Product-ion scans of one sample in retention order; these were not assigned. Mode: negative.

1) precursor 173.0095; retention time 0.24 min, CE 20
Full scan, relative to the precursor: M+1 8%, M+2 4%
mz,Height
173.0773,100

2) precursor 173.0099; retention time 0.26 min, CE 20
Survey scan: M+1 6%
mz,Height
134.0362,100

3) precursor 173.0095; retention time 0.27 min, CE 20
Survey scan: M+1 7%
mz,Height
125.9998,100

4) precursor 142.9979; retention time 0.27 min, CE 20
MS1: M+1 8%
mz,Height
142.0681,100

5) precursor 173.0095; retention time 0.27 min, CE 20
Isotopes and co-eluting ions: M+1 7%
mz,Height
134.0340,100

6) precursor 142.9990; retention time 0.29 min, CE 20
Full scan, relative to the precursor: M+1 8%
mz,Height
124.9904,100

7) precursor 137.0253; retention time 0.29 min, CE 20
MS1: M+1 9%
mz,Height
137.0133,100
137.0205,96
135.6686,78

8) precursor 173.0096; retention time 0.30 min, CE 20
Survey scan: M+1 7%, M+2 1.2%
mz,Height
115.0064,100

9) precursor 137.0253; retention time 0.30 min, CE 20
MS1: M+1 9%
mz,Height
119.0071,100
137.0244,38

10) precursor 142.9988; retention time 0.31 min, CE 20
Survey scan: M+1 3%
mz,Height
116.8442,100

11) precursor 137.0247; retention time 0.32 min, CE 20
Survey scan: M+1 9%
mz,Height
137.0283,100

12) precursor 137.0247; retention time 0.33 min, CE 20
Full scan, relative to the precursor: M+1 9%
mz,Height
108.0192,100
123.0783,100

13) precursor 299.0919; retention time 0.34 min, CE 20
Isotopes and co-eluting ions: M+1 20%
mz,Height
135.0082,100
299.0945,90
284.0712,19
283.0691,12
186.0377,12
198.0359,12
240.0495,10
256.0411,9
284.0245,9
267.0746,9
171.0532,9
132.0194,8
161.0236,7
148.0128,7
271.0225,7
239.0441,6
279.7877,6
196.0475,6
256.0253,6
269.0421,6
149.0183,5
108.0189,5
125.0238,5
153.0170,5
199.0373,5
108.0092,5
120.0198,5
225.0498,5

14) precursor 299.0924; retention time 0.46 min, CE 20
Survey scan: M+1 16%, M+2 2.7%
mz,Height
269.0402,100
135.0107,81
284.0907,54
269.1320,30
268.0486,28
161.0337,24
136.0082,19
283.0686,19
133.9358,17
284.0715,14
283.0944,13
197.0714,13
135.0220,12
162.0307,10
231.0646,10
134.0379,10
270.0467,9
151.0011,8
134.9907,8
224.0566,8
125.0664,7
148.0042,7
202.0584,7
240.0423,7
176.0095,6
143.0506,6
110.0261,5
133.0384,5

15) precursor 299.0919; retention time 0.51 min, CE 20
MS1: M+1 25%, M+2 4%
mz,Height
135.0058,100
299.0895,69
224.8371,35
136.0073,31
135.0159,28
242.1344,26
284.0406,18
224.0531,16
269.0523,15
199.0374,14
241.0469,14

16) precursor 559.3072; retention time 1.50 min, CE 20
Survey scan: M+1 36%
mz,Height
278.2271,100
277.2221,99
253.0831,64
195.0305,39
487.1677,35
178.8562,29
235.0717,29
443.8182,29

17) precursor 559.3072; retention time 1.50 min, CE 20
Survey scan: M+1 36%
mz,Height
277.2083,100
282.9748,78

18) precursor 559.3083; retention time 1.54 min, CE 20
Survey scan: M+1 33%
mz,Height
277.2237,100
253.0858,87
378.8894,46
236.3008,18
176.8449,12
373.3586,12

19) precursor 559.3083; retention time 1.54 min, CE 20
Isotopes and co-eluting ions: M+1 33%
mz,Height
307.8734,100
443.2178,85
100.6274,58
463.1213,52

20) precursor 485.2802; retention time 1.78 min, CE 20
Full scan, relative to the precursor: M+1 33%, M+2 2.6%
mz,Height
485.2862,100
469.2416,7
280.1287,6
469.3963,5
470.2596,4
469.2888,4
421.3121,2
233.1623,2
442.2284,2
455.2315,2
427.3641,1
372.1434,1
427.2206,1
455.2704,1
428.1952,1
449.1207,1
106.0458,1
406.2799,1
472.2697,1
422.3091,1
430.2019,1
427.4485,1

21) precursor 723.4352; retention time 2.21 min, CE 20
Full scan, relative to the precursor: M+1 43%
mz,Height
183.1391,100
723.4357,64
277.2142,59
278.2227,20
184.1442,13
227.1275,12
463.2335,8
253.0926,8
165.1258,7
235.0826,5
464.2270,4
209.1152,4
179.0634,3
445.2111,3
145.0540,3
158.9701,2
165.1050,1
158.9830,1
169.0584,1
429.1486,1
279.2284,1
166.1349,1
301.1657,1
163.1135,1
279.3012,1
529.3672,1

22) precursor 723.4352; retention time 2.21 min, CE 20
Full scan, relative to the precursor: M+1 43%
mz,Height
183.1375,100
723.4326,77
277.2169,60
278.2209,17
165.1269,11
184.1412,9
285.0942,8
183.1903,7
227.1306,6
279.1979,5
463.2193,4
253.0953,4
101.0221,3
235.0752,3
209.1227,3
233.2283,3
163.1203,3
419.2321,2
561.3707,2
265.1455,2
464.2247,2
236.0846,2
445.1987,2
111.0837,1
231.1359,1
183.2043,1
251.8298,1
135.0877,1

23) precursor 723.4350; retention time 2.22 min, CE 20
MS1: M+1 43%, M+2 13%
mz,Height
723.4370,100
183.1403,96
277.2178,91
278.2166,23
165.1264,16
184.1423,12
253.0910,10
278.2311,8
227.1247,7
183.2362,7
279.2179,6
235.0858,5
463.2268,3
277.2989,3
161.0372,3
446.1955,3
209.1154,3
227.1504,2
101.0252,2
279.2315,2
183.1105,2
149.0904,2
348.6511,2
445.1920,2
445.2163,2
301.1789,1
113.0214,1
163.1161,1

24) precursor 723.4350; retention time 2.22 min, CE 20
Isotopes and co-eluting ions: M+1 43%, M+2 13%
mz,Height
277.2171,100
183.1392,91
723.4344,74
278.2204,20
227.1271,14
253.0975,9
463.2260,9
184.1412,7
101.0182,6
165.1275,5
235.0831,5
165.1397,5
209.1215,4
184.1597,3
540.1912,3
183.1972,3
419.2301,2
143.0332,2
157.0551,2
228.1290,2
183.2272,2
532.0854,1
145.0524,1
294.0071,1
166.1299,1
279.2143,1
254.1031,1
255.0978,1

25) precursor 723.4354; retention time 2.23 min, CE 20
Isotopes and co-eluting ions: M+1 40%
mz,Height
277.2177,100
723.4390,68
183.1394,54
278.2218,16
184.1429,8
165.1272,7
278.2343,6
463.2151,5
253.0951,4
227.1279,4
209.1101,4
101.0267,3
235.0820,2
235.0966,2
162.0392,2
279.2321,2
145.0473,1
253.0763,1
228.1380,1
100.9316,1
167.1016,1

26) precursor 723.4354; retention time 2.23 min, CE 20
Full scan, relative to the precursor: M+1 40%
mz,Height
723.4336,100
277.2184,81
183.1394,78
278.2222,17
253.0875,11
227.1287,9
104.0664,9
209.1229,8
165.1349,7
165.1223,7
562.4091,5
279.2247,4
184.1418,4
463.2266,4
235.0789,4
183.1073,4
183.2110,3
125.0587,3
183.2319,3
184.1331,2
464.2191,2
185.1447,2
141.0939,2
166.1322,1
278.2469,1
161.0548,1
162.0543,1
161.0431,1

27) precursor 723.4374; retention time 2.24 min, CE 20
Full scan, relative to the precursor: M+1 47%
mz,Height
277.2178,100
723.4310,81
183.1380,67
278.2204,27
165.1289,15
253.0969,8
184.1429,8
227.1239,6
209.1237,6
463.2231,5
227.1397,3
254.1193,3
166.1328,2
275.1941,2
445.2149,2
228.1271,2
463.2497,2
233.2219,2
253.0768,2
111.0103,1
436.5309,1
161.0480,1
149.0945,1
143.0405,1
113.0230,1
380.0787,1
448.0319,1
478.7659,1

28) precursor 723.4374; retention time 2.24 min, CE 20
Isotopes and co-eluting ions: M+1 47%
mz,Height
277.2163,100
723.4357,70
183.1378,56
278.2235,17
165.1332,11
253.0909,8
463.2126,6
227.1266,5
228.1381,5
184.1365,4
235.0825,4
184.1470,3
209.1237,2
707.6178,2
101.0361,2
145.0521,2
446.2073,1
101.0208,1
465.8762,1
161.0627,1
705.4453,1

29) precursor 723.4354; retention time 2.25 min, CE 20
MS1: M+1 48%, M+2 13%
mz,Height
277.2175,100
723.4344,62
183.1387,56
278.2249,19
184.1418,10
165.1318,8
463.2176,5
253.0905,4
166.1283,3
227.1287,3
101.0169,2
225.0270,2
254.0911,1
465.2267,1
277.2675,1
445.2020,1
228.1180,1

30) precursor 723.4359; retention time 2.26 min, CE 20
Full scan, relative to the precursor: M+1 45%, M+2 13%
mz,Height
277.2191,100
183.1385,57
723.4307,56
278.2228,17
165.1375,15
253.0937,9
165.1264,9
235.0815,6
227.1184,6
209.1105,5
279.2287,4
463.2052,4
119.0302,4
184.1398,4
278.8358,3
184.1500,3
161.0468,3
445.2068,2
204.0880,2
277.3015,2
473.6579,2
463.2312,2
233.2297,1
125.0226,1
504.8002,1
166.1310,1

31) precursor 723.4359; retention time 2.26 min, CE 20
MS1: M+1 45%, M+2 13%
mz,Height
277.2209,100
723.4378,72
183.1390,41
184.1390,12
278.2231,12
227.1326,10
165.1277,6
463.2230,5
278.2091,4
210.1294,3
253.1165,2
253.0910,2
254.0805,2
101.0284,2
499.3767,2
677.0324,2
166.1308,2
183.0570,2
158.9678,2
159.0271,1
185.1457,1
179.0530,1
209.1183,1
683.6552,1
161.0514,1
279.2131,1
280.2252,1
445.2161,1

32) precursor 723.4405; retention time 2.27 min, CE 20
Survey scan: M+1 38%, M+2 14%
mz,Height
277.2205,100
723.4365,90
183.1393,54
278.2199,17
184.1398,14
253.1007,11
165.1331,10
464.2235,5
254.0977,5
209.1244,4
463.2292,4
278.2441,3
199.0242,3
445.2169,3
184.1552,3
161.0420,3
227.1286,2
671.4489,2
208.1503,2
125.0224,1
157.0509,1
663.1021,1
185.1397,1
206.1940,1
279.2204,1
705.4617,1
111.0396,1
208.9925,1

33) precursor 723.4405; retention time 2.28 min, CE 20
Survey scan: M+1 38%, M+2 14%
mz,Height
277.2172,100
723.4336,80
183.1405,55
278.2192,17
113.0243,9
165.1309,9
253.0840,8
235.0807,7
166.1322,6
445.2121,5
463.2220,4
209.1108,4
576.5874,4
556.0444,3
227.1383,3
217.9859,3
278.1931,2
565.2456,2
133.0557,2
157.0495,2
184.1468,2
185.1431,2
537.0486,2
197.1478,2
233.2295,2
465.2256,2
500.5301,1
275.1945,1

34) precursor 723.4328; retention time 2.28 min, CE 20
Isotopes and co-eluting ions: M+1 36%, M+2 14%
mz,Height
277.2159,100
183.1381,89
723.4338,62
277.2937,28
184.1437,23
227.1324,21
183.2013,16
278.2166,16
165.1316,12
253.0933,10
334.2337,8
447.2160,5
276.2126,5
284.8164,5
445.2096,4
234.9842,4
293.2240,4
253.0760,3
126.9292,3
143.9973,2
143.0340,2
165.1173,2
279.2230,2
664.4464,2
235.0974,2
277.3368,2
678.1689,2

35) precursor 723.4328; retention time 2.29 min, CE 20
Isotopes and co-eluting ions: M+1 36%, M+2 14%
mz,Height
277.2262,100
277.2057,54
183.1411,20
579.0241,17
278.2215,11
513.3265,9
562.4036,7
209.1138,6
227.1347,6
497.5002,6
235.0857,5
184.1435,5
463.2257,4
109.0705,3
111.0799,3
101.0255,2
112.0846,2
165.1300,2
695.9097,2
233.2268,2
450.0737,2
162.0406,2
228.1420,2
277.3117,2
253.9675,2
523.0145,2

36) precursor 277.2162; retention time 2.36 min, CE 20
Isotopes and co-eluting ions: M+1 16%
mz,Height
277.2143,100
171.1128,30
198.9172,28
243.8333,16
191.1837,15

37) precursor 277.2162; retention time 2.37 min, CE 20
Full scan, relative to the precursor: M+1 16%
mz,Height
149.0076,100
225.8699,92
176.9659,77
179.1594,77
207.8614,54
179.0843,49

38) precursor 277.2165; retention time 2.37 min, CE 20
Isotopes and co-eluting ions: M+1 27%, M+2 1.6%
mz,Height
113.0606,100
183.1407,71
205.0174,67
103.9145,45
118.1227,37

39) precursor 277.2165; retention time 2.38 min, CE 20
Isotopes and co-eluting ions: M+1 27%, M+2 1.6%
mz,Height
159.0781,100
207.8541,67
209.8145,67
165.1917,60

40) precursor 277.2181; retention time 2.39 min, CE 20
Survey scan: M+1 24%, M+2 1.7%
mz,Height
197.0670,100
152.8662,74
207.8584,63
165.0477,60

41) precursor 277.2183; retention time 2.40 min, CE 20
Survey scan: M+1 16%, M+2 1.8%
mz,Height
205.1365,100
151.8747,96
138.0053,71
147.8911,71

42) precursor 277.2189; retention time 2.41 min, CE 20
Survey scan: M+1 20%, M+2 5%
mz,Height
277.2195,100
137.0082,45
207.8614,39
251.0894,31
219.8669,28

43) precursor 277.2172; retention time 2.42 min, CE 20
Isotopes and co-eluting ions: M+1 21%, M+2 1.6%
mz,Height
277.2175,100

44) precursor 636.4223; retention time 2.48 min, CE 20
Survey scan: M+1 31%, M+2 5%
mz,Height
201.1500,100
255.2281,80
202.1521,12
256.2527,8
452.2817,6
381.9772,5
155.1548,4
256.2302,3
434.2477,3
199.1387,3
183.1507,3
215.9216,2
134.0790,2
200.9685,2
317.0576,2

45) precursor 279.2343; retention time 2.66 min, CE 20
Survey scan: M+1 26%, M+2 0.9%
mz,Height
279.2361,100
245.8349,98
263.8876,60
151.9064,48
220.8477,44

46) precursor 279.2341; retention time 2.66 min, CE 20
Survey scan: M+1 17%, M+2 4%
mz,Height
207.8642,100
109.0759,82
162.8385,50
179.9366,45

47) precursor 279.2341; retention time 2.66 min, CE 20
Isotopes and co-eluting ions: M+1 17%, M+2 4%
mz,Height
279.2379,100
147.8960,4
245.8470,4
143.8974,3

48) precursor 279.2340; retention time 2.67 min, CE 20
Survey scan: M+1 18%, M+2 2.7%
mz,Height
279.2369,100
196.1451,16
166.8848,12
138.9119,9

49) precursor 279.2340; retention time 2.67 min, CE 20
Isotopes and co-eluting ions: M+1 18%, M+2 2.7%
mz,Height
279.2362,100
155.9353,14
243.8363,6

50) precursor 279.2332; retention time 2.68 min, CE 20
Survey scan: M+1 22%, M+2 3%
mz,Height
279.2356,100
197.8087,14
143.8880,7
180.4950,5
139.4534,5

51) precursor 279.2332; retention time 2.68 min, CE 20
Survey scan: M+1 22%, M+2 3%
mz,Height
279.2352,100
261.2232,16
196.0437,12
167.9040,7
244.8245,6
163.8674,5
200.9957,5

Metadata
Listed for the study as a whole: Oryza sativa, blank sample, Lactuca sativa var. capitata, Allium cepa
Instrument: Waters Xevo G2 Q-Tof
Sample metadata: tissue: leaf, stem; growth med: soil (promix and vermiculite); organism: Arachis hypogaea
Dataset: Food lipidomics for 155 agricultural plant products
